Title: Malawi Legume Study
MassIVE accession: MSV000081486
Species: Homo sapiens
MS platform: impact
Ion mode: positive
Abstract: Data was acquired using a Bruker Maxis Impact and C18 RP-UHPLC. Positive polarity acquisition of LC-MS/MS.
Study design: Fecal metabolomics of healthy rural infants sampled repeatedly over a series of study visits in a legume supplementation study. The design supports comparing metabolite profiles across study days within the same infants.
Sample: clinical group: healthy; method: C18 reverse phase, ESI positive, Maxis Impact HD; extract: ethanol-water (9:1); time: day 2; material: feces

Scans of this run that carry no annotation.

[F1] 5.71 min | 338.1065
strong (>30%): 81.0341 82.0523 118.9186 131.0281 149.0672 151.0854 198.9934 220.1064 277.1160 282.9934 283.9700 284.8861 297.9412 298.0813 305.1303 325.0933 329.3581 330.1947 335.9833

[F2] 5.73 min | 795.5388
strong (>30%): 795.5338
medium (5-30%): 90.9739 125.9912 301.0819 332.1757 394.1650 398.8716 538.5065 585.9199 598.8266 611.8964 657.2669 666.9919 691.8848 698.1133 720.5845 738.1709 792.2061 793.1555 793.7112
weak (<5%): 288.9608 318.8321 374.1782 421.9777 533.0030 549.1565 589.4536 595.0209 604.1584 617.1775 666.0232 668.0121 701.0862 718.8524 725.3399 773.5145

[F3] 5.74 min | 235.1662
strong (>30%): 235.1680
medium (5-30%): 97.9936 99.0783 99.9867 161.1197 175.1159 180.0930 193.9402 194.9759 202.1268 232.9404
weak (<5%): 117.9903 179.1061 182.9774 227.8894

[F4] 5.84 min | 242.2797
strong (>30%): 242.2811
medium (5-30%): 95.0871 98.9875 133.0613 197.0233 223.1180 238.1412
weak (<5%): 113.1281 187.7947

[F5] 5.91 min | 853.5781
strong (>30%): 853.5746
medium (5-30%): 117.0880 140.0724 175.1288 197.0198 240.0894 293.2187 313.1915 328.9239 349.1445 371.2052 389.0061 392.3798 406.8788 448.9834 465.2020 534.7059 574.6804 635.9980 669.3180 745.6130 849.6273
weak (<5%): 288.0105 311.1138 312.8989 380.2205 484.3160 490.2796 521.1183 555.7555 626.9812 644.2778 712.2790 800.9416 811.0500 815.1107

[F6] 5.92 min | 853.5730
strong (>30%): 853.5780
weak (<5%): 117.0883 155.0775 173.0740 175.0011 223.1793 234.1733 290.1213 307.2546 360.1198 389.9775 422.9850 438.9024 459.2308 462.9637 478.2196 541.2803 569.9480 611.4246 622.7827 636.8209 639.2573 649.1725 663.3496 682.6410 690.4727 711.0557 716.9581 738.7544 755.7946 770.6384 791.9576 825.2977 827.0569 836.7124 850.6304

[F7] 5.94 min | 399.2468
strong (>30%): 199.0720 299.1560 399.2474
medium (5-30%): 83.0825 98.9875 101.0952 136.9939 143.0123 144.0028 151.1472 225.0855 243.0961 269.1253 277.9628 294.9656 298.7424 299.1173 300.1614 301.1608 316.0608 318.9536 337.1982 341.2596 369.0164 397.3432
weak (<5%): 181.1592 199.0476 200.9689 226.0869 250.9255 325.9370 344.0923 371.1304 384.0070 389.0879 397.2990

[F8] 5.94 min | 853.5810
strong (>30%): 853.5753
weak (<5%): 135.0060 156.0412 177.0297 204.0776 218.9799 259.1158 318.9946 325.1141 325.1873 349.2094 353.8948 361.9934 382.8532 413.2099 421.2152 480.0263 506.9773 511.5310 513.8986 592.1501 641.0989 641.1378 679.0169 722.9265 730.1233 764.8993 765.9745 791.1041 798.2137 801.4139 808.0915 809.3914 850.6238 850.9038 851.8198

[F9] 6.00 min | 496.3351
strong (>30%): 184.0721 496.3336
medium (5-30%): 113.0569 185.0766 353.3012
weak (<5%): 124.9977 226.9544 242.2785 283.9926 313.2662 352.9324 395.1562 444.1761 457.2909

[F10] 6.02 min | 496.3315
strong (>30%): 184.0719 496.3355
medium (5-30%): 99.1161 104.1044 127.0012 212.9917 229.0542 237.9633 239.2267 313.2057 313.2656 314.2761 331.2833 339.2322 455.1026 461.3109
weak (<5%): 88.0340 123.1164 133.0812 150.8916 177.1114 183.0037 217.9575 235.1662 240.0845 275.2411 311.2538 342.0405 358.1174 360.1472 362.1879 402.2536 411.9384 439.2803 440.2248 476.0291

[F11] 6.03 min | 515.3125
strong (>30%): 515.3132
medium (5-30%): 104.1056 123.0540 132.0885 133.0829 145.0220 174.9375 177.1091 197.0226 205.0188 212.2308 213.0483 247.0150 256.1975 287.1128 299.9180 305.2250 326.9750 327.2878 328.2918 355.2328 371.3542 377.7819 385.2709 417.1004 433.2074 448.9723 451.5265 459.2476 464.6675 473.9941 475.6552 476.0797 482.4879 484.1993 512.2683

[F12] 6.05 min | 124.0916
strong (>30%): 124.0850
medium (5-30%): 123.0911 124.0349 124.0505

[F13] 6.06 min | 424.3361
strong (>30%): 424.3388
medium (5-30%): 85.0248 115.0539 135.1104 136.9987 146.9744 147.1142 195.1784 222.0172 286.0380 288.1375 331.2067 334.0089 335.9306 346.2112 347.1700 357.1361 360.8949 365.2676 371.9622 380.1250 400.1748 403.1138 406.3276
weak (<5%): 145.0894 175.1443 180.9865 214.9500 223.1679 237.0442 309.1951 348.0330 355.0639 402.9863 407.1620 413.7155

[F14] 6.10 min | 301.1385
strong (>30%): 301.1375
medium (5-30%): 99.9837 147.1149 151.1453 172.9499 217.9537 230.9346 233.0103 240.9351 262.9871 283.0776 299.0276 299.1799
weak (<5%): 81.0696 95.0842 101.8494 126.9829 177.1575 212.0334 237.1816 293.1704 299.3461

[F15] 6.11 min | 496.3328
strong (>30%): 104.1060 184.0716 496.3376
medium (5-30%): 116.0747 124.9989 164.0233 185.0763 313.2735 368.2012
weak (<5%): 86.0973 89.0620 186.0859 224.0894 271.0081 277.1954 305.1185 334.0380 344.9603 346.1541 393.2392 435.5205 444.9516 481.2180 492.3018

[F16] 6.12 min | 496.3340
strong (>30%): 184.0719 496.3332
medium (5-30%): 104.1046 124.9967 185.0713 258.1018 313.2695 478.3288
weak (<5%): 85.1010 86.0938 88.0368 96.0936 126.0016 132.9933 137.0532 155.0092 173.0117 175.0577 181.0153 203.0358 219.0377 239.1265 239.2293 243.2312 254.0932 278.1520 331.0156 331.2456 331.2863 334.1867 392.1539 393.2428 449.1996 463.6938 479.3006 494.4881

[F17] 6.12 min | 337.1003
strong (>30%): 337.1002
medium (5-30%): 123.0382 125.0315 275.1483 283.1424 291.1292 309.1397
weak (<5%): 126.8831 135.1020 201.0333 214.8626 241.0136 250.1134 253.0814 267.0591 269.0731 271.0807 273.1096 277.2050 278.1405 300.1548 311.1390 314.1385 316.1805 321.2883 332.1493

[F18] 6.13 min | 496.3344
strong (>30%): 184.0710 496.3358
medium (5-30%): 104.1058 124.9987 478.3284
weak (<5%): 86.0955 258.1052 313.2687 353.3141

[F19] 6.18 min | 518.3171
strong (>30%): 104.1030 459.2422 518.3210
medium (5-30%): 124.9974 126.0013 135.1206 139.0747 146.9805 164.9918 184.0701 219.0762 237.0978 246.9279 275.9470 277.2155 313.2676 326.1770 359.2111 380.0820 409.9562 429.2331 433.2381 436.9656 440.2487 450.4808 460.2724 461.2740 473.1568 475.9922 478.1920 483.3227 515.3441 515.7882 515.8199
weak (<5%): 274.8031 350.3802

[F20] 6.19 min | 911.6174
strong (>30%): 911.6176
medium (5-30%): 87.0400 104.1049 212.8883 230.1730 232.8885 420.2036 598.8845 606.7392 631.8453 785.3130 849.8996 907.6585
weak (<5%): 226.9425 260.8687 266.1143 277.1446 280.9734 374.9546 397.1773 403.2108 452.1496 495.7382 533.4882 569.0876 597.2454 627.0703 688.9698 756.7759 796.4413 801.1288 808.9036 810.4842 839.4097 872.8504 896.4965

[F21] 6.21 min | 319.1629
strong (>30%): 319.1671
medium (5-30%): 81.0319 104.1031 149.0843 154.9344 182.0932 213.9754 217.1038 239.2351 242.0915 247.2434 256.0180 258.0868 268.9570 272.8490 275.1534 276.1320 276.1740 276.7968 286.1379 291.2006 294.1880 294.9658 297.0582 309.0677 310.1530
weak (<5%): 230.9218

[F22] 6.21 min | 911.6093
strong (>30%): 911.6187
medium (5-30%): 86.0701 176.1373 203.1254 256.9152 260.8808 265.1613 283.0160 356.8226 361.0516 423.2435 448.5378 467.9250 517.1175 532.8548 553.3109 554.3274 554.3693 560.9214 572.1443 611.8969 660.9365 730.9437 755.2402 768.0083 773.8604 793.3973 802.4315 834.7373 851.1865 858.9949 860.6324 863.4186 865.4758 908.6791 909.4267

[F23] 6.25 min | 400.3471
strong (>30%): 85.0278 144.1015 217.0799 222.9369 233.1155 253.0804 284.2731 293.9046 329.1017 341.2658 357.2910 361.1763 366.9921 369.9747 377.9986 398.3190
medium (5-30%): 116.9713 131.9706 153.1579 166.9861 197.9802 199.0737 242.2815 266.1401 299.9025 305.2966 324.2259 330.9412 336.7869 357.2047 357.2348 365.9916 383.4232 395.8539 398.2748

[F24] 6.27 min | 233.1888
strong (>30%): 217.1559 233.1857
medium (5-30%): 83.0196 85.0982 97.1026 118.9989 130.9982 133.0677 149.0083 151.0080 161.0968 167.0175 173.1396 189.1102 192.1207 197.1594 198.1184
weak (<5%): 100.9903 109.0995 136.0060 152.0237

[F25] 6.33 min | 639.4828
strong (>30%): 339.2172 357.2289 375.2386 639.4837
medium (5-30%): 321.2049 340.2224 358.2314 376.2403
weak (<5%): 359.2333

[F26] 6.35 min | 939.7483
strong (>30%): 339.2167 357.2296 639.4789 640.4825
medium (5-30%): 321.2086 340.2229 345.2349 358.2342 375.2399 641.4829
weak (<5%): 359.2313 376.2440 645.5138

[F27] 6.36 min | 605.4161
strong (>30%): 605.4193
medium (5-30%): 89.0550 135.1203 147.0435 159.0593 174.9861 249.1501 265.2512 283.2612 284.2636 285.2768 299.1279 337.2404 341.3023 342.1882 342.3144 357.2336 418.1355 468.3476 516.2938 518.3182 588.3130 594.9046 602.4789 603.5242
weak (<5%): 139.0609 200.8589 201.0676 242.2162 265.1665 332.1788 334.8697 399.1377 418.2446 419.2457 427.2962

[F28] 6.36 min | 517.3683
strong (>30%): 517.3666
medium (5-30%): 459.2474
weak (<5%): 104.1062 149.0607 161.0570 184.0757 213.1112 216.0319 243.0438 252.2761 271.2072 314.2647 321.1913 325.1062 337.2317 339.2133 348.1854 349.9768 357.2101 419.1714 435.1832 444.9866 451.1064 453.1360 458.9296 460.8587 461.1132 462.1843 469.9948 474.1941 475.4626 477.2095 494.5548 502.2899 512.3915 515.2559

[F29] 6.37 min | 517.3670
strong (>30%): 517.3649
medium (5-30%): 313.2633 387.1915 459.2592 493.5205
weak (<5%): 89.0578 130.0840 139.0495 146.0601 184.0703 187.1451 189.1660 257.9897 304.1839 311.1183 323.2441 342.2244 349.1712 357.0487 386.3475 415.9998 433.1544 444.1871 457.5598 471.8385 480.8063 494.2415 496.7173 499.1382 506.3400 512.3905 514.3212 514.3619 515.0621 515.3127 515.7758

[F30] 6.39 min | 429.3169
strong (>30%): 429.3158
medium (5-30%): 102.0657 122.0567 166.0805 177.1640 267.1393 303.1844 317.1903 322.1081 342.9655 355.7322 371.9960 388.9483 424.3305 426.3550 427.3584
weak (<5%): 85.0255 111.9843 142.1057 202.0802 207.9648 215.0197 233.0518 238.1172 261.1490 263.0773 271.0262 285.1807 293.0383 302.9438 307.1437 326.8653 356.9584 360.2060 376.2487 427.1987

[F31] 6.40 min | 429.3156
strong (>30%): 427.3557 429.3136
medium (5-30%): 86.0296 111.0810 159.1152 186.1195 193.0941 199.1284 226.9516 228.8316 246.9979 259.1082 285.1638 288.9244 301.1401 307.0082 344.2417 357.1208 359.1114 372.1292 374.2314 389.0760 407.0201 426.3493 427.1054

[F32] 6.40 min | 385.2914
strong (>30%): 385.2889
medium (5-30%): 83.0863 123.1165 127.0854 135.1168 144.0962 163.1513 175.0589 202.0441 222.9892 237.1266 250.9846 264.2611 303.2046 319.2250 319.3235 348.8581 355.2208 357.2494 360.9964 375.2427 379.1707
weak (<5%): 181.0810 279.3088 303.1738 304.1253 320.9381 343.9755 344.2379 351.9985 365.9698

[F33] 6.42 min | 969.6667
strong (>30%): 969.6583
medium (5-30%): 81.0703 161.0195 215.0378 217.1611 229.1289 229.1567 234.1778 244.0907 262.1011 303.8953 311.1099 315.0961 343.2169 365.2139 372.0894 417.9676 419.2577 431.2160 442.9088 479.2016 486.1656 492.1888 530.9579 553.2889 574.0757 628.1503 809.1849 915.5089 930.9357 932.0160 960.9951 963.5768
weak (<5%): 210.0781 378.9100 471.2652

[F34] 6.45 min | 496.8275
strong (>30%): 104.1056 184.0734 313.2720
medium (5-30%): 85.0985 86.0951 139.0708 143.0072 185.0767 190.9598 226.8564 260.0443 268.9355 273.1620 274.9532 283.0556 313.2264 314.2781 320.2090 323.2635 325.0566 326.1680 359.2802 362.2559 393.1971 393.2353 442.2953 450.8899 453.0207 455.1884 461.0553 468.3110 471.2165 492.7852 494.3095 494.3550 495.3222

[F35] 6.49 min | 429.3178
strong (>30%): 429.3171
medium (5-30%): 81.0719 126.0374 162.9930 260.0114 355.2252 426.3047 426.3841 427.3654
weak (<5%): 85.0288 156.9162 185.9219 201.9998 219.9912 232.9415 288.9121 309.1878 317.1144 339.1524 342.8676 342.9552 343.1693 358.9503 371.2137 389.1181 390.9960 398.9990 403.8763 421.2649

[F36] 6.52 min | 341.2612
strong (>30%): 341.2641
medium (5-30%): 98.1063 127.1098 160.0557 173.0463 205.0277 242.9394 258.9453 283.0195 313.2088 331.2258

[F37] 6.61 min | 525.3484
strong (>30%): 341.3020 525.3483
medium (5-30%): 88.0379 95.0823 104.1061 106.0340 106.0478 127.1167 133.0840 141.0181 142.9394 155.0083 168.0113 173.0283 174.0256 184.0734 260.0957 273.1076 291.2153 309.1648 327.2029 337.1028 342.3105 383.0081 389.2557 406.1999 421.2593 437.9689 456.1271 466.8907 481.5230 505.2685 508.3071 509.4050 522.3613 523.2505

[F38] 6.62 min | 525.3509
strong (>30%): 341.3033 525.3497
medium (5-30%): 88.0355 104.1065 106.0541 107.0533 115.0775 117.0774 136.0748 152.0046 184.0698 215.1413 227.2394 244.9397 260.0537 328.0213 337.1978 339.2907 341.2686 342.3101 345.0663 358.0270 358.2812 371.2494 379.2895 419.3119 454.2023 464.2290 465.2785 475.0182 505.2406 509.2958 509.4052 510.3920 522.3537 522.8398

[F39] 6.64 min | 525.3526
strong (>30%): 341.3054 525.3461
medium (5-30%): 113.9665 118.9253 128.1507 133.0711 150.8937 179.0135 185.0398 220.9302 222.0169 233.1769 291.2151 292.3556 308.2981 337.2636 342.3040 354.3000 421.2658 440.9480 441.2687 441.5180 468.3928 482.1933 509.4044 510.4096 513.5335 519.9384 522.3458
weak (<5%): 81.0200 175.1322 339.2887 340.2920 467.2055 474.7803 479.8592

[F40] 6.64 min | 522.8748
strong (>30%): 88.0377 99.0842 104.1061 106.0473 111.1136 117.0856 154.9400 157.0760 163.0251 181.0156 184.0292 184.0703 192.0966 233.2308 247.2419 260.9008 260.9782 308.2991 321.2243 327.1992 341.3171 376.0462 421.2618 520.3458
medium (5-30%): 172.9427 188.9187 197.1151 215.0272 277.8794 354.3022 386.1911 435.0748 450.3984 458.9785 497.1695 519.0305
